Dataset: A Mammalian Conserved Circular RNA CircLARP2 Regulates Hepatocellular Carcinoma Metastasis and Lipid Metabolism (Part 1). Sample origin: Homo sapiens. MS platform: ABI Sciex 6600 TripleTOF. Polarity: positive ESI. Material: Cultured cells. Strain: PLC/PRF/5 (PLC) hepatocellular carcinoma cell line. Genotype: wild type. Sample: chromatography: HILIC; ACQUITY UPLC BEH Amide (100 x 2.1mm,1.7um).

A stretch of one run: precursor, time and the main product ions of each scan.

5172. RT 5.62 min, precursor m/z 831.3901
154.0597 18
285.1258 6
307.1000 12
307.1222 6
329.0992 6
345.0732 6
436.8024 6
438.1456 12
438.1868 100
482.1392 6
525.1733 6
525.1927 6
569.2218 12
569.2385 12
569.2553 6
569.2721 6
651.1363 6
651.1578 6

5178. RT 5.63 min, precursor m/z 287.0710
86.9980 8
134.0194 70
136.0459 27
137.0475 8
138.0528 8
158.0303 11
176.0398 100

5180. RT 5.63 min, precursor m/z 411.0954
62.9773 5
128.9536 14
134.0113 9
134.0276 14
176.0454 100
329.0711 5
329.0890 18
329.1145 5

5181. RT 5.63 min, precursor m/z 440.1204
134.0178 10
158.0321 7
176.0473 100
177.0406 17
178.0442 13
178.0554 10
287.0796 13
329.0992 34

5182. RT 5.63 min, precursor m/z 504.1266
128.9520 100
128.9632 50
136.0524 25
154.0545 25
154.0667 25
176.0230 25
176.0435 100
307.1222 25
329.0813 50
334.0401 50
334.0684 50
351.0689 50
351.0927 25
373.1403 25
393.0126 25
445.1118 25

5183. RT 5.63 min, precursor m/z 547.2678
136.0508 6
154.0580 100
285.1329 50
416.1965 5

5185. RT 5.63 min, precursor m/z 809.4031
154.0702 13
170.0270 13
285.1258 63
329.0737 13
329.0992 13
414.9018 13
416.1707 50
416.1765 37
416.1937 100
547.2602 25
678.3034 13
678.3400 25
749.3177 13

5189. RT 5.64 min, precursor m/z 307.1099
62.9817 4
86.9887 10
134.0177 100
136.0524 9
158.0249 15
176.0378 95

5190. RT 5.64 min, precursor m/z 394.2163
90.0559 22
128.9504 22
132.0792 100
134.0145 33
154.0561 11
158.0320 33
176.0360 22
176.0471 11
192.0124 11
263.1252 22
263.1412 11

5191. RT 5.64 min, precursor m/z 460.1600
134.0194 4
176.0378 100
287.0699 4
329.0837 54

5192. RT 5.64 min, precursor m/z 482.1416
134.0226 10
154.0544 10
176.0378 99
287.0722 8
329.0914 100

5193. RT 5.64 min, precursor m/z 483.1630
132.0695 8
133.0856 8
134.0145 17
136.0441 17
154.0527 25
155.0607 17
176.0378 59
177.0423 34
192.0085 8
285.1185 8
310.0497 8
329.0684 34
329.0888 45
330.1016 100

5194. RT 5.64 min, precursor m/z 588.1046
128.9520 33
176.0266 17
282.0068 17
329.0914 17
345.0443 17
373.0532 17
373.0722 17
417.0338 17
435.0536 100
435.0829 49
468.1168 17
482.1389 33
509.0745 17
526.0848 33
526.1106 33
546.0738 33
588.1100 33

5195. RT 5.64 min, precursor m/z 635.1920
176.0416 12
329.0862 100
482.1389 100

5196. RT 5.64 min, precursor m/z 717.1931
176.0285 9
285.1232 9
329.0939 35
331.0904 9
411.0721 9
440.1065 9
482.1204 100
483.1361 9
504.1121 18
635.1850 26
635.2204 44
635.2771 9

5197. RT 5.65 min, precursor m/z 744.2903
104.1113 25
263.1457 25
285.1185 50
329.0735 25
329.0888 25
416.1791 50
416.2078 100
440.1095 25
482.1328 100
569.2717 25

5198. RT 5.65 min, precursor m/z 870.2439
285.1209 31
329.0786 15
345.0600 15
482.1328 46
482.1544 46
483.1454 15
564.1502 31
635.1354 15
635.1850 100
750.2831 15
788.2217 46
788.2454 31
788.2848 77
810.1576 15
870.2398 15

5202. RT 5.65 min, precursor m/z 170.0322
170.1039 50
170.1240 100

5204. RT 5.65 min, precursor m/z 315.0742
62.9828 7
120.0013 7
125.0186 100
134.0161 14
162.0245 21
176.0378 21
184.0852 43

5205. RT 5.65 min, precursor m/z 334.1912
70.0657 100
176.0322 33
181.0927 33
289.1139 33

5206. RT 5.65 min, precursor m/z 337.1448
86.9901 8
125.0202 100
134.0210 51
158.0214 15
158.0355 8
176.0397 85
184.0070 23
184.1004 61

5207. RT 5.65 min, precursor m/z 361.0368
144.9271 33
165.9690 67
188.0992 33
192.0143 100
207.9788 67

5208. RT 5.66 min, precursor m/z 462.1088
128.9536 67
134.0226 67
176.0360 67
176.0471 100
198.0328 33
200.0609 67
200.0729 33
329.0939 67
331.1083 33
341.0181 67
402.1747 33

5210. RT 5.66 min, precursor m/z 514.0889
192.0124 100
207.9808 23
345.0496 23
345.0835 11
361.0464 11

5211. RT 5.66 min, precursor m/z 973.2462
170.0306 50
345.0652 50
361.0437 50
498.0914 50
498.1290 50
635.1956 50
651.1646 100
651.1861 50
667.1104 100
667.1431 100
804.1611 50
804.1851 100
804.2249 50
820.2280 50
913.2740 50
973.2385 100

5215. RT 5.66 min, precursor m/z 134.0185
43.0277 16
44.0504 100
45.0512 16
77.0404 16
92.0526 16

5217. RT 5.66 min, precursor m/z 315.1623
125.0219 100
134.0179 27
136.0525 5
162.0192 11
162.0335 11
176.0361 27
184.0300 5
184.1006 100

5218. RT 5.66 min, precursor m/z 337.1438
86.9875 6
86.9993 6
125.0203 90
134.0179 47
158.0286 6
176.0417 52
184.0987 100
206.0522 12

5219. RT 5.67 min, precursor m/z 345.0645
125.0172 74
128.9505 6
128.9633 6
149.9934 6
155.0800 6
176.0399 6
184.0968 100
192.0164 50
214.1318 6
262.9818 6
263.0571 6

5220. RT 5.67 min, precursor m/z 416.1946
136.0459 55
154.0598 100
162.1069 4

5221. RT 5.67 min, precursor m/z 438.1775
134.0130 5
154.0528 6
176.0380 100
192.0145 5

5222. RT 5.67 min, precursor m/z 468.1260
125.0188 12
128.9569 37
132.0680 12
134.0260 25
154.0545 12
162.0210 62
162.0318 25
176.0399 100
184.0910 37
274.9162 12
315.0658 50
315.0882 12
329.0840 62
329.1146 12
337.1164 12
337.1371 25

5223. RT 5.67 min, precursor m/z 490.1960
125.0250 85
128.9473 17
154.0615 34
176.0417 85
184.0949 100
300.0490 34
303.9758 34
304.0027 17
329.0611 17
329.0840 51
329.1018 34

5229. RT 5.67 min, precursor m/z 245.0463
90.0520 25
134.0227 100

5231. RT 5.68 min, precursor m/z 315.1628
120.0030 7
125.0188 100
134.0195 22
134.0244 15
136.0361 7
158.0233 7
162.0157 7
162.0300 7
176.0436 44
184.0910 95

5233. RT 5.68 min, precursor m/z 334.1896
46.0622 50
70.0634 100
88.0695 50
88.0827 50
134.0179 50
162.1087 100
203.1497 100
246.1156 50
272.1042 50
289.1285 50

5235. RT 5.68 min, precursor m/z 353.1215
125.0203 100
128.9505 67
128.9569 33
129.9545 33
134.0162 33
134.0244 33
140.9908 33
176.0473 100
184.0910 33
184.1025 33
192.0047 67
192.0164 33
192.1002 33
200.0412 33
200.0671 67
200.0790 33
248.0815 33

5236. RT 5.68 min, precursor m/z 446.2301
125.0203 21
128.9473 21
162.0174 10
164.0233 31
176.0417 31
184.0891 100
305.0400 10
305.0621 10
329.0662 10

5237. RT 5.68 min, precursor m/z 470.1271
176.0305 100
176.0473 80
184.0891 20
234.9234 20
311.0677 20
317.0768 20
317.0994 20
329.0662 40
329.0942 60
329.1095 40

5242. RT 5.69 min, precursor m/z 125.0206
56.0498 100

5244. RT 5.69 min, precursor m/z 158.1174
40.9589 50
58.0644 50
72.0820 50
84.0804 75
158.1205 100

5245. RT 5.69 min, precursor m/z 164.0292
43.0203 16
45.0200 12
58.0665 8
59.0731 8
60.0829 21
61.0815 12
62.9795 100
85.0275 12
86.0321 8
87.0334 12
102.0895 8
103.0930 8
104.0999 12
105.0440 20

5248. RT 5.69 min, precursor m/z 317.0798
62.9829 15
86.9928 29
120.0014 29
134.0227 73
158.0233 15
164.0233 44
164.0341 44
176.0417 100

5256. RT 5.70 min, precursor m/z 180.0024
57.0686 50
78.9616 100

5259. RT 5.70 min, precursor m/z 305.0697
62.9784 19
120.0045 59
164.0269 100

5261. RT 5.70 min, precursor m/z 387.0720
62.9806 5
119.9999 19
164.0269 100
184.0148 14
281.0121 5
305.0572 5
305.0768 5

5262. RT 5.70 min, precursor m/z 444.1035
62.9795 5
120.0091 16
144.9916 11
162.0228 100
164.0269 57
259.0362 16
259.0475 5
303.0675 45
305.0743 11
345.1282 5
444.1075 5

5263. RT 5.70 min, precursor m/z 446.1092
119.9968 8
164.0287 100
305.0670 21

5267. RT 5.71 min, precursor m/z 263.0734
90.0560 39
132.0760 100

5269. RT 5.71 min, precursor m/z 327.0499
98.9814 11
112.9606 22
117.9857 11
118.9937 11
119.9999 11
141.9853 100
164.0305 22
209.9758 11
215.0087 11
239.0074 22

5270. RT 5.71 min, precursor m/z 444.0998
120.0045 26
145.0034 13
162.0282 100
164.0269 75
197.0908 6
259.0407 6
261.0461 6
303.0674 38
305.0498 6
435.2415 6
444.1016 6

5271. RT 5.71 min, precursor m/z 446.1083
120.0030 8
164.0269 100
305.0743 19

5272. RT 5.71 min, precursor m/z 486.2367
125.0125 9
125.0219 14
164.0305 18
184.0929 100
308.1204 5
325.1345 9
345.1960 5

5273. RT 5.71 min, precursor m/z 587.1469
164.0305 19
305.0718 38
446.1146 100
587.1397 5

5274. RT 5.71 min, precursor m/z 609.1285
283.0274 15
305.0768 15
327.0402 30
327.0580 15
335.9950 45
380.0340 30
424.0395 45
424.0626 100
433.0192 30
446.1086 30
468.0625 30
468.0898 61
477.0493 30
521.0756 45
521.0981 30
565.0756 45
565.0923 30
565.1089 61

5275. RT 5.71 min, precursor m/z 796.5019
446.1057 10
707.2736 10
796.5052 100

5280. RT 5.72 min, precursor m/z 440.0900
164.0161 25
210.9972 25
232.9846 75
232.9975 25
250.9783 25
250.9849 50
276.9984 100
277.0241 50
308.0144 50
321.0074 25
321.0452 50
396.0550 50

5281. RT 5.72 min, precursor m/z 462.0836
164.0215 10
180.0052 100
305.0670 7
321.0376 7
329.9946 7

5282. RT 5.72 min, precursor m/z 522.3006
164.0287 25
200.0690 75
200.0810 25
302.0995 25
321.1308 25
324.2027 25
341.2312 25
359.2360 100
361.2122 25
381.0236 25
407.2323 25
487.2439 25
487.2811 25

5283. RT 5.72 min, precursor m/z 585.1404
162.0282 16
164.0233 16
303.0479 16
303.0626 47
305.0620 16
305.0768 16
444.1075 100
444.1845 16
446.0879 16
466.1491 16
